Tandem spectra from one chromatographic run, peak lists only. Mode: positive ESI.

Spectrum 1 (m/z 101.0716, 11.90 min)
99.0074:105 101.0717:999

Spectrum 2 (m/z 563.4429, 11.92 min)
101.0714:999 109.1001:122 129.0986:85 161.0981:115 264.2670:173 275.2470:101 279.2337:147 321.1413:94 391.3603:85 542.4532:83 543.4780:163 545.4201:120 560.3624:143 560.3990:152 560.4708:94 561.3375:150 561.4103:896 561.4881:766

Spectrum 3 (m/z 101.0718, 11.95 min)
79.9966:52 98.0081:52 101.0713:999

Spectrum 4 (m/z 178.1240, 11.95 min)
93.0740:97 119.0480:156 143.9855:48 153.9390:51 161.0620:56 178.1230:999

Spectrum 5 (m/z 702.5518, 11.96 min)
149.1312:90 184.0710:524 238.2531:312 250.2518:999 251.2545:275 252.2654:151 264.2644:179 492.4720:85 495.2657:113 504.4837:222 505.4771:99 522.4846:485 551.3342:93 684.5417:603 685.5388:337 698.9553:152 699.4837:244 700.5190:237

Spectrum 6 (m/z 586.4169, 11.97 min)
81.0712:104 87.0471:96 91.0544:73 165.1626:67 186.1419:67 281.1341:73 337.2323:91 389.2697:87 442.3349:73 470.3694:76 497.3861:69 539.4363:80 583.3895:162 583.4308:144 583.4747:204 584.4037:204 584.4760:249 586.4185:999

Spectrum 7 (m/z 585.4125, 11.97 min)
93.0732:36 121.1064:52 135.1147:49 137.0959:36 147.1190:54 159.0988:67 175.1123:41 307.2629:43 316.2296:35 373.3021:40 377.3430:38 501.4067:39 565.4481:46 566.4630:38 582.4070:88 583.4000:120 583.4774:152 585.4141:999

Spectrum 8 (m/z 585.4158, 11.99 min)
81.0731:30 107.0901:25 149.1359:43 279.1496:34 287.1913:29 305.2463:32 317.2146:46 426.8094:25 477.3817:29 515.4105:28 529.4373:25 537.4232:42 569.5022:26 582.4219:35 582.4465:38 583.4133:45 583.4763:101 585.4125:999

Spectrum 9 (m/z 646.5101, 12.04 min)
101.0720:50 109.1018:40 131.0848:42 149.1323:36 159.1167:38 176.1048:36 189.0011:34 307.2612:46 319.2641:31 323.2514:48 583.4548:30 627.5067:35 630.5157:66 642.4797:55 643.4874:999 644.4908:384 646.5126:477

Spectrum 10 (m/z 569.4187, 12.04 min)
119.0881:29 137.0937:34 178.8921:29 265.0500:36 277.2303:31 279.2341:45 281.2413:26 290.1926:28 300.3123:26 318.2195:24 441.0995:40 523.4523:24 533.4598:32 566.3845:35 566.4430:42 566.4841:31 567.3992:415 569.4161:999

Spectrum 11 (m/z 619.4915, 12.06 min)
101.0720:232 105.0684:123 125.0966:121 161.1310:104 189.1111:106 279.2272:104 307.2555:106 311.2932:106 321.2750:117 439.3458:161 487.3749:130 601.4914:201 602.4819:128 603.4852:152 616.4627:812 617.4706:999 617.5455:141 617.9188:115

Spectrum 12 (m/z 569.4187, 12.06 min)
142.9440:19 191.1050:20 219.0984:20 243.2065:21 263.1554:38 264.2646:26 289.1885:25 290.1845:31 291.1365:20 313.2711:22 318.2145:93 398.2841:23 553.4090:21 555.4489:20 566.4743:48 567.3335:24 567.4048:416 569.4191:999

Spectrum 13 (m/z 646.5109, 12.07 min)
83.0887:33 121.1000:36 149.1355:51 177.1264:73 199.1496:36 259.2060:51 277.2236:43 279.2270:61 305.2474:36 306.2458:33 323.2608:38 364.2556:46 627.4957:71 629.5099:38 642.4786:112 643.4881:999 644.4977:526 646.5131:506

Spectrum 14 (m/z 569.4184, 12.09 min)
145.1033:30 191.1075:55 202.0330:29 219.0972:44 223.1545:34 263.1674:32 287.1674:34 289.1760:42 290.1904:63 318.2206:63 423.3835:35 445.3222:28 515.4680:33 531.4409:34 533.4555:41 566.4156:35 567.4031:448 569.4167:999

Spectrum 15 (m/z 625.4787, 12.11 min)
119.0862:48 275.1913:39 302.7140:40 316.2057:41 318.2220:68 331.2736:56 342.2054:50 346.2426:49 369.2821:39 495.3523:39 605.5163:44 609.4859:48 622.0431:85 622.4656:123 622.5015:46 623.3928:45 623.4628:580 625.4780:999

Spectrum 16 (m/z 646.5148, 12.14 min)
81.0723:41 98.9834:36 121.1010:47 125.0991:63 159.1210:35 171.1150:47 187.1487:44 189.1275:39 221.1544:37 235.1646:39 237.1406:53 306.2496:53 642.4929:72 643.3822:49 643.4885:999 644.4119:45 644.4951:490 646.5118:426

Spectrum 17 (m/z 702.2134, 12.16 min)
223.0620:394 225.0443:305 285.0079:216 297.0797:310 299.0620:471 355.0701:737 356.0693:209 357.0681:171 359.0281:341 371.1014:999 372.1019:468 429.0882:281 430.0853:184 445.1188:731 446.1188:290 447.1175:209 699.5066:230 702.2158:228

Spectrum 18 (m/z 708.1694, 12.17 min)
139.1116:153 209.0279:153 225.0398:148 267.0012:140 283.0490:134 301.0615:129 355.0663:138 356.0776:195 357.0694:189 373.0964:218 447.1142:161 448.1165:153 704.5191:257 704.8412:123 705.4921:348 705.9789:140 706.4976:386 708.1697:999

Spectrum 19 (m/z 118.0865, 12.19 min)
96.5151:104 118.0868:999

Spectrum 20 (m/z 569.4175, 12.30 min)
106.0653:31 135.1222:33 137.1352:34 178.1666:33 180.1111:49 187.1475:32 191.1057:118 255.1763:33 262.1537:111 282.2796:34 290.1904:64 300.2871:33 300.3056:31 318.2185:51 549.5128:41 553.4398:33 567.4028:304 569.4188:999

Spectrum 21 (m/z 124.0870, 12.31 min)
123.0916:207 123.9644:69 124.0418:193 124.0870:999

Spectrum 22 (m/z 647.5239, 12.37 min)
133.1026:50 135.1171:58 159.1189:67 199.1282:55 277.2126:43 279.2291:43 305.2452:112 307.2679:51 415.3546:46 611.5028:53 629.5150:89 643.4941:55 644.4964:750 644.5600:53 645.3897:66 645.4397:87 645.5065:999 647.5189:335

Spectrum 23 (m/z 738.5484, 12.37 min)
184.0714:31 279.2238:21 325.2803:20 415.2618:19 416.3929:20 433.4461:27 484.3188:19 553.4282:30 585.4697:27 636.5087:19 637.5126:23 655.5223:28 721.5231:20 734.4793:19 735.4064:21 735.4757:67 736.4305:24 738.5501:999

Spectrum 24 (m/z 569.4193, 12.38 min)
137.0559:18 148.0894:13 152.0833:16 180.1126:16 191.1057:16 219.1350:49 257.2262:11 262.1530:135 263.1595:30 290.1810:55 315.2758:12 318.2136:23 330.2500:17 471.2846:11 553.0972:11 566.4077:11 567.4038:79 569.4193:999

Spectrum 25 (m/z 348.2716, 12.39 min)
106.0342:56 106.0656:999 107.0710:167 140.9910:34 228.1074:43 246.0492:39 246.1732:31 252.9045:34 258.9051:34 269.0886:39 284.1589:50 287.2017:42 295.1194:34 317.2069:36 326.2078:45 326.7160:31 346.2356:48 346.2753:36

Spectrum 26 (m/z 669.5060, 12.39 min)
147.1207:18 181.1182:25 189.1214:19 207.9185:17 303.1937:28 307.2562:35 309.2727:29 317.2094:27 346.2580:23 347.2516:27 564.4977:18 587.4892:21 605.4042:18 666.4103:26 666.4842:52 666.5588:32 667.4944:235 669.5068:999

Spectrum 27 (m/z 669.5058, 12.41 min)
133.1009:32 179.0647:28 189.1278:18 197.0801:19 247.1650:37 275.1624:19 322.1506:26 344.2267:19 346.2411:18 492.7415:20 651.4907:19 655.4100:17 666.4273:23 666.4768:35 667.3861:18 667.4930:183 667.5790:21 669.5067:999

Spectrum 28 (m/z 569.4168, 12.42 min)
83.0882:9 177.0869:10 189.1242:9 191.1032:64 192.1052:9 220.1043:7 233.1118:8 247.1326:8 262.1542:43 263.1573:7 275.1654:8 288.1611:10 290.1862:46 330.2598:8 549.4500:8 566.4661:8 567.4036:61 569.4176:999

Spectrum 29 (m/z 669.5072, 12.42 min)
207.1411:24 220.9977:25 275.1484:24 275.1929:21 315.2649:19 342.2286:21 345.2391:20 346.2435:25 359.2256:24 381.0982:19 393.3120:26 447.3818:19 587.4942:27 666.4846:28 666.5561:46 667.4060:40 667.4833:249 669.5056:999

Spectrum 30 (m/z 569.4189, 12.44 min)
142.0664:11 175.1497:15 189.1251:20 191.1036:66 219.1335:13 219.1743:12 233.1492:16 262.1569:22 264.2716:11 289.2065:12 290.1859:43 291.1918:24 531.4351:17 566.4552:18 566.4774:19 566.8383:11 567.4048:34 569.4183:999

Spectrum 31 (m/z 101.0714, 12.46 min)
76.1647:46 101.0715:999

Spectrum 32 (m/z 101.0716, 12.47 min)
98.0085:138 101.0714:999

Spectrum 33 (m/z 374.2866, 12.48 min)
79.0582:146 106.0659:999 107.0708:135 125.1025:102 125.1350:146 153.9860:61 159.0124:61 160.0718:61 170.9952:75 173.0483:83 198.1180:61 263.1633:83 321.7292:77 327.2046:83 330.7153:105 350.1595:88 356.2787:116 374.2873:97

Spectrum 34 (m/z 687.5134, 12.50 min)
81.0691:46 115.0741:42 157.1234:42 173.1270:34 184.0724:130 215.1624:46 228.1815:34 305.2459:42 307.2686:84 318.2246:51 505.3420:52 669.5043:56 683.4848:65 684.4789:82 685.3560:42 685.4315:139 685.4980:826 687.5121:999

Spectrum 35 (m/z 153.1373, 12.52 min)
109.0812:75 111.0665:49 112.0607:52 125.1065:78 135.9324:78 136.0815:62 136.1179:88 137.0921:60 153.1391:999

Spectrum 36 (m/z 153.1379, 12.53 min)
95.0605:89 153.1370:999

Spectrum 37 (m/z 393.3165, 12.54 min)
83.0870:146 143.0816:130 155.0597:161 173.0969:110 183.1185:130 199.1338:110 207.0620:115 224.1554:135 237.9061:161 245.2332:161 253.1570:125 268.1829:467 269.1800:201 347.1851:171 359.7290:115 381.1945:186 391.3668:130 393.3127:999

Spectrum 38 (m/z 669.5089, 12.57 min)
135.1182:13 224.1351:13 243.2213:17 307.2597:28 308.2633:18 317.2103:17 346.2461:17 361.2970:13 362.2406:12 369.8378:15 389.7305:15 417.3689:13 666.1275:13 666.4862:16 666.5353:17 666.5804:14 667.4879:126 669.5056:999

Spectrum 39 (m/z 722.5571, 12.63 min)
101.0715:39 184.0721:134 266.2791:50 284.2955:145 521.5068:50 538.5215:204 539.5241:120 556.5325:91 557.5320:262 558.5309:37 603.4343:36 685.4433:39 719.4641:54 719.5322:132 719.5806:78 720.4807:57 720.6036:33 722.5532:999

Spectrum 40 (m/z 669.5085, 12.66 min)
82.0755:16 123.1152:15 124.0866:13 152.0791:14 194.1283:30 233.1581:15 261.1823:19 275.1646:30 301.2119:17 307.2715:21 319.2249:17 346.2583:14 355.2572:21 363.2560:14 666.5553:30 667.4880:135 667.5730:28 669.5077:999

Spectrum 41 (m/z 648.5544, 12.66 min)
101.0699:110 115.9645:90 117.9593:87 121.0987:75 125.0977:76 236.9501:95 254.9589:222 256.9546:99 279.2329:171 305.2449:135 307.2655:73 499.1049:151 586.4929:80 604.4950:94 629.5101:87 645.5083:999 646.5219:364 648.5541:317

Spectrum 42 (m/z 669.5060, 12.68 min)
99.0813:16 239.1950:17 249.1437:26 275.1573:24 279.2450:22 289.1835:25 308.0158:16 308.2638:21 323.2667:18 347.2005:21 347.2545:43 511.2952:21 525.4732:23 636.5462:20 666.4824:60 667.4864:192 667.5591:26 669.5070:999

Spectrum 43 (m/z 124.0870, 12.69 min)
123.0910:103 123.9441:5 123.9642:7 124.0389:131 124.0870:999

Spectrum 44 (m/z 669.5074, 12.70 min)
95.0843:27 121.1030:21 157.1102:24 165.0867:21 177.1578:35 275.1611:31 299.2005:32 316.8041:22 345.2635:21 346.2432:22 347.2647:26 362.2458:31 533.4713:21 568.2729:22 666.5692:22 666.9619:24 667.4922:214 669.5074:999

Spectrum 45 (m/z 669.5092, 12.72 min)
93.0694:38 133.0986:23 145.0977:21 205.1104:24 261.2193:39 277.2134:23 287.2090:20 287.3249:22 307.2634:32 346.2476:39 347.2586:33 362.2315:37 363.2456:23 666.4709:26 666.5773:25 667.4979:245 667.5699:34 669.5071:999

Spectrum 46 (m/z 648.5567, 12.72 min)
101.0697:107 173.1335:78 213.9274:66 236.9486:114 238.9415:71 254.9586:168 279.2351:112 307.2575:62 346.2477:66 425.2776:102 585.4890:66 627.4993:64 629.5107:101 631.5352:74 645.5054:999 646.4221:125 646.5170:459 648.5589:675

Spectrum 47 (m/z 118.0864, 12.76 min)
104.9388:107 118.0863:999

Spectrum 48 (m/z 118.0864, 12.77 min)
100.0760:74 118.0857:999

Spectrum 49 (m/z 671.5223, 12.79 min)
124.0916:21 207.1404:30 223.1337:19 263.1559:41 264.1706:26 303.2271:24 347.2556:36 364.2599:44 668.5046:78 668.5834:31 669.4199:31 669.5057:610 671.5244:999

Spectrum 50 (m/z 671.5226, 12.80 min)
194.1284:20 223.1340:20 263.1602:47 347.2534:31 348.2659:20 364.2600:19 625.5015:20 651.4999:19 668.4998:72 669.4395:59 669.5083:601 669.9625:33 671.5215:999

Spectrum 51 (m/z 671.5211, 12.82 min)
159.1184:25 208.1375:33 234.1563:22 263.1620:41 307.1842:31 319.2298:27 668.4965:49 668.5242:43 669.5072:719 671.5218:999

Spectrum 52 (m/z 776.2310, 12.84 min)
184.0726:138 223.0615:327 225.0421:391 281.0524:227 285.0087:236 297.0788:165 299.0616:558 300.0611:283 355.0699:999 356.0680:189 357.0654:288 359.0274:297 371.1005:684 372.1001:253 373.0782:142 429.0825:160 445.1208:388 503.1061:139

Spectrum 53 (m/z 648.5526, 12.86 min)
95.0857:53 164.9172:59 217.1440:47 256.9541:39 279.2299:78 293.2410:42 307.2666:64 319.2607:40 585.4822:78 603.4980:70 629.5192:46 630.5182:66 631.5316:56 645.4277:60 645.5086:999 646.4301:39 646.5154:404 648.5500:301

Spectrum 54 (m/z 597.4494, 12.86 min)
166.0928:34 191.1032:43 205.1217:47 219.1334:45 251.2076:37 253.2197:34 290.1857:61 291.1889:39 317.2075:48 318.2139:55 346.2527:35 435.3454:38 512.2744:45 594.5023:275 595.4298:147 595.4702:72 595.5122:47 597.4468:999

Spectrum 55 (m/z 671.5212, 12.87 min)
194.1256:19 207.1319:35 233.1524:15 263.1630:61 264.1616:23 347.2522:23 364.2590:43 365.2559:16 668.4910:42 669.4150:29 669.5049:476 669.9752:16 671.5200:999

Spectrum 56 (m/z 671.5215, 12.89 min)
263.1605:30 347.2558:26 364.2572:34 668.4926:80 668.5551:19 669.5059:475 669.5771:20 671.5210:999

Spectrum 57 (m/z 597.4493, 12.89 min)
117.0713:20 133.0849:22 144.9325:33 167.1485:21 175.1522:21 281.2350:28 290.1909:50 344.2320:24 347.2488:31 512.2874:35 513.2880:25 530.2877:28 578.5307:33 583.4952:23 594.5089:183 595.4307:107 595.5173:95 597.4477:999

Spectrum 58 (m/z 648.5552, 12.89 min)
109.1015:44 133.0985:40 135.1168:42 156.9893:69 199.1379:52 213.9332:47 231.9404:69 236.9480:81 239.1815:43 254.9552:113 255.2088:43 425.2745:57 585.4815:83 603.4963:61 620.7784:51 645.5056:999 646.5100:577 648.5536:263

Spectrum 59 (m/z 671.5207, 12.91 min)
194.1270:13 263.1628:34 277.2221:16 347.2579:31 364.2578:34 667.5002:13 668.4965:52 668.5659:19 669.5034:416 669.5967:18 671.5214:999

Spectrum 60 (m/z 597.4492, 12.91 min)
142.9394:39 149.0967:23 177.1312:19 191.1067:29 192.1055:19 290.1871:35 486.3999:19 512.2869:26 513.2696:22 533.4637:26 560.4765:21 585.8680:21 594.5049:57 595.0607:21 595.4308:98 595.4740:34 595.5170:56 597.4485:999

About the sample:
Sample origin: Mus musculus
Mass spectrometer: maXis
Preparation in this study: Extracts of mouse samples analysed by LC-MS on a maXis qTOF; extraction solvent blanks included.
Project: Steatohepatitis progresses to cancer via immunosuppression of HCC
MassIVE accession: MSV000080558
